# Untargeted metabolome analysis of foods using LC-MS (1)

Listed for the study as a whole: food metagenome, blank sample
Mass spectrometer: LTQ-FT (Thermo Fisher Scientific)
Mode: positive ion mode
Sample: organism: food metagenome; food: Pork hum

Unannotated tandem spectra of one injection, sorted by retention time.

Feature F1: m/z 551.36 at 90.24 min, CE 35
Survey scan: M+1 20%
strong (>30%): 438.3004

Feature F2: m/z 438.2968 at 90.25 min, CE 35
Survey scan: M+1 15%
strong (>30%): 421.3131 420.3360
medium (5-30%): 284.3337 285.3472

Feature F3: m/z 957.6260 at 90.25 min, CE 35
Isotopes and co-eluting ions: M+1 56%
strong (>30%): 889.4922 921.5358 545.0027 939.6636 868.4181 855.9357
medium (5-30%): 439.4924 255.0016 523.4266 793.4992

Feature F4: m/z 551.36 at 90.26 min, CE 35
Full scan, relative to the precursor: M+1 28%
strong (>30%): 438.3721

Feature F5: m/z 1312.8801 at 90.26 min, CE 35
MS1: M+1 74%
strong (>30%): 511.8988

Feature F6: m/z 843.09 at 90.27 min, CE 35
strong (>30%): 824.2206 439.6663 820.3801 782.2258 825.9702 724.0925 781.4629 824.8267 766.5316 437.9625

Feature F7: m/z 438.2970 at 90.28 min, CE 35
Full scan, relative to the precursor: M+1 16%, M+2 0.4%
strong (>30%): 421.3118 420.3631
medium (5-30%): 285.3316 284.3255

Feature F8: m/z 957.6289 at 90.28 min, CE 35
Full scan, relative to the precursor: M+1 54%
strong (>30%): 469.2368
medium (5-30%): 341.7198

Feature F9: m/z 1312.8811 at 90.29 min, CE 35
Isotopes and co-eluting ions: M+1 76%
strong (>30%): 388.2986

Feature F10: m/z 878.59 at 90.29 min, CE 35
strong (>30%): 439.2529 650.9437 422.3323 438.4722 440.4901

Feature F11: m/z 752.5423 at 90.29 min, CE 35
strong (>30%): 708.9073 708.0072 468.3756 465.6796 732.9868
medium (5-30%): 734.3777 467.4709 450.4172 709.6975 720.8846

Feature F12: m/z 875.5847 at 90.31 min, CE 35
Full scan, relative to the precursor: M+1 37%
strong (>30%): 438.3415
medium (5-30%): 420.4064 660.5833

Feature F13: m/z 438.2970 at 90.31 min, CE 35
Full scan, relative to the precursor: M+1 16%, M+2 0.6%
strong (>30%): 420.3308 421.3148

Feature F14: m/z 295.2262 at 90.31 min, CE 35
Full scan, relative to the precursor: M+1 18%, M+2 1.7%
strong (>30%): 277.2107
weak (<5%): 179.1042

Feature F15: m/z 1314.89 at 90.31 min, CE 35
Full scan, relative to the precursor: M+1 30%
strong (>30%): 433.8475 1131.2227 969.3075
medium (5-30%): 747.5506

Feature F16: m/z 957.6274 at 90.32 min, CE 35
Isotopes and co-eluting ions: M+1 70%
strong (>30%): 941.7358 867.7457 779.6058 928.5191 829.4527 506.9645 645.8935
medium (5-30%): 601.4502 899.5131 811.7730

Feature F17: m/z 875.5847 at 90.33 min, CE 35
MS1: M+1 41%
strong (>30%): 438.3094
medium (5-30%): 420.3387 284.2958
weak (<5%): 660.8755

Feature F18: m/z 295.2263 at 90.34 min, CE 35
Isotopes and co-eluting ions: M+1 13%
strong (>30%): 277.2032

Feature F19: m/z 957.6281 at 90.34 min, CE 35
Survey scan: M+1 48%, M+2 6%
strong (>30%): 282.4505 383.6221
medium (5-30%): 324.7924

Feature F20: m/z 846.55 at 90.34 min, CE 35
strong (>30%): 828.6049 510.5391
medium (5-30%): 730.3051 802.7242 728.5157 827.4702 520.3055 688.5777 766.3867 578.5931

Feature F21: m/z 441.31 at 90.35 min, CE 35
strong (>30%): 422.3114 423.2971
medium (5-30%): 284.3053 420.2611 421.2831

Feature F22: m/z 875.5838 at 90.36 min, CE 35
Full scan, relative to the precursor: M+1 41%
strong (>30%): 438.3600
medium (5-30%): 420.4146 284.2418

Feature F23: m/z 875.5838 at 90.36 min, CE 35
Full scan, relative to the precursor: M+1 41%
strong (>30%): 438.3053 439.4783
medium (5-30%): 420.3268 284.3408

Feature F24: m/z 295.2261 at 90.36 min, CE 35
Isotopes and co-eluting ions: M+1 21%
strong (>30%): 277.1678

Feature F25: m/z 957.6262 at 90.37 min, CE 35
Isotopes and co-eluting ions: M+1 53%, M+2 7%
strong (>30%): 499.4708 564.4622 438.8040 940.8532
medium (5-30%): 899.9644 521.5571

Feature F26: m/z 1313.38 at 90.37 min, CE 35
strong (>30%): 881.2830
medium (5-30%): 574.5026 813.1355

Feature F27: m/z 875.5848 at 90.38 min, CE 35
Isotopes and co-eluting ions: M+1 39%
strong (>30%): 438.2460
medium (5-30%): 439.3636 420.3400 284.2408 266.2148
weak (<5%): 421.3121

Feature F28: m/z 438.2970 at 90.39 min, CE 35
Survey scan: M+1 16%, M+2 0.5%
strong (>30%): 421.2651 422.3188
medium (5-30%): 285.3273 284.3396

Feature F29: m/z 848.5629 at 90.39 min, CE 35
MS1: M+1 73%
strong (>30%): 831.5994 813.6089 812.5027 830.5511 690.3654 730.4852 731.5828
medium (5-30%): 795.6964 794.6356 832.4874

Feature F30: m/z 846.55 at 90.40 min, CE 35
strong (>30%): 828.2792 510.4846 810.4529
medium (5-30%): 746.2964 728.1954 828.9791 509.3296 520.4513 605.8737 438.4914

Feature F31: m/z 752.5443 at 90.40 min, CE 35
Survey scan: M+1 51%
strong (>30%): 468.2759 466.9922 734.8179 469.2963 709.1575
medium (5-30%): 350.4254 692.5054 605.1023 419.4283 678.6564

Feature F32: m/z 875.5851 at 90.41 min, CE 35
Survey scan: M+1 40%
strong (>30%): 438.2827 439.3127
medium (5-30%): 420.3006 421.1278 661.5663 831.7823 395.2908 803.8918
weak (<5%): 823.7523

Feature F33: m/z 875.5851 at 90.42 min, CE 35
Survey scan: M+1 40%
strong (>30%): 439.4772 438.4479 440.1642 284.1606 662.6130 706.4525
medium (5-30%): 421.4939 858.5574 860.3448 285.3256

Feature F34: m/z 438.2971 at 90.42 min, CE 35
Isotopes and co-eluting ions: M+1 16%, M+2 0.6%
strong (>30%): 421.2737 422.3604

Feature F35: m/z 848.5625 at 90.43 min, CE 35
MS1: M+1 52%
strong (>30%): 831.5619 830.4561 813.5308 730.5362 690.2972 812.5779
medium (5-30%): 795.5400 731.4992 691.4388 672.3027

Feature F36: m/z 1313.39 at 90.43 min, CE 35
strong (>30%): 866.5736

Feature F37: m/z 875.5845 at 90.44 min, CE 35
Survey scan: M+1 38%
strong (>30%): 438.2272 439.4628
medium (5-30%): 284.3279 440.3529 661.5329 617.4418 266.9927 859.3995 587.5417 422.3156

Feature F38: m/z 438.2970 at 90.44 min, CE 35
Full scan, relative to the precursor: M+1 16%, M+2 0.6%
strong (>30%): 421.2906 422.3877
medium (5-30%): 285.3376

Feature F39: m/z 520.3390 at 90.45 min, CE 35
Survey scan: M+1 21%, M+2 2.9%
strong (>30%): 502.4243
medium (5-30%): 183.9861

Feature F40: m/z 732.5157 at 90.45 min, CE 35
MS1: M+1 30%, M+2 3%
strong (>30%): 548.3450 381.1277 700.1479 561.3176 682.8173 575.0909
medium (5-30%): 687.5043 523.0449 471.1518 528.3063

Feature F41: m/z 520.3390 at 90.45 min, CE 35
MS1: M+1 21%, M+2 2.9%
strong (>30%): 503.5074 502.4424
medium (5-30%): 184.0880

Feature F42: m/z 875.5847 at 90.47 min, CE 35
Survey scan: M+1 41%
strong (>30%): 440.4891 439.2372 438.2909 420.8942 859.5496
medium (5-30%): 519.8593 373.1523 395.2689 777.7353 805.6489

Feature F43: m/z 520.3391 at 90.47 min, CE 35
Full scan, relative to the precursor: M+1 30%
strong (>30%): 502.4109
medium (5-30%): 184.0132

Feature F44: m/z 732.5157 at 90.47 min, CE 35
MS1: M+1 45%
strong (>30%): 525.3292 643.9042
medium (5-30%): 364.4756

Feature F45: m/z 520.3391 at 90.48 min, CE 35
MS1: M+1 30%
strong (>30%): 503.4947 502.4223
medium (5-30%): 184.0386

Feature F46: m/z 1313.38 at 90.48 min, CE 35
strong (>30%): 513.6180

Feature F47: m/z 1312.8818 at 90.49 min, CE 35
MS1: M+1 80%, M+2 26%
strong (>30%): 1214.9033 826.1765

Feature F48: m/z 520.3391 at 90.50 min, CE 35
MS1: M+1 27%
strong (>30%): 502.4169
medium (5-30%): 184.0994

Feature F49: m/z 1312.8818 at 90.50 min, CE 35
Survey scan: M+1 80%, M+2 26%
strong (>30%): 1083.8899 1270.8041 630.9707 726.6171

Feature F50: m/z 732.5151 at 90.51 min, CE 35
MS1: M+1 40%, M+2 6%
strong (>30%): 305.8415 451.8220 615.2179
medium (5-30%): 403.4092 684.3919

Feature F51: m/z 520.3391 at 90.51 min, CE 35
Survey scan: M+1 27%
strong (>30%): 503.4040 502.4164
medium (5-30%): 184.0241

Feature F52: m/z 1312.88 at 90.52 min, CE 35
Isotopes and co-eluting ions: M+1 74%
strong (>30%): 410.0142 1053.2034

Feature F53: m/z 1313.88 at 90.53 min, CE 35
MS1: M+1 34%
strong (>30%): 1207.7982

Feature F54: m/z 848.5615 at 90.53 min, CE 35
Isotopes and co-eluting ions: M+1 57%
strong (>30%): 830.5322 812.5401
medium (5-30%): 690.4151 730.5476 794.4996 727.0668 672.7053 489.0633 831.3251 712.4631

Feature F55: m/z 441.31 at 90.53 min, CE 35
strong (>30%): 422.2586 423.3189
medium (5-30%): 285.3301 284.3301 420.3900
weak (<5%): 287.3316

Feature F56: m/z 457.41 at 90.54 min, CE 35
strong (>30%): 397.3009 398.3971
medium (5-30%): 295.0596 296.2841
weak (<5%): 313.2345 277.1454

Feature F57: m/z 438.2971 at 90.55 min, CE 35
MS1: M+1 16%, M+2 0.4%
strong (>30%): 420.3487
medium (5-30%): 284.3264

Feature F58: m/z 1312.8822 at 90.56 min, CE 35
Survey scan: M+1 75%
strong (>30%): 1034.9263

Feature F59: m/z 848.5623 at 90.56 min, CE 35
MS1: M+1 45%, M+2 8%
strong (>30%): 830.5342 812.5438 690.4407 730.5413
medium (5-30%): 794.5740 829.7525 672.2933 512.5892 712.5175 638.7968

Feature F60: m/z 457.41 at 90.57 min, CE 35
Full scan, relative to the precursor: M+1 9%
strong (>30%): 397.3550 398.4366
medium (5-30%): 295.1025 296.1515
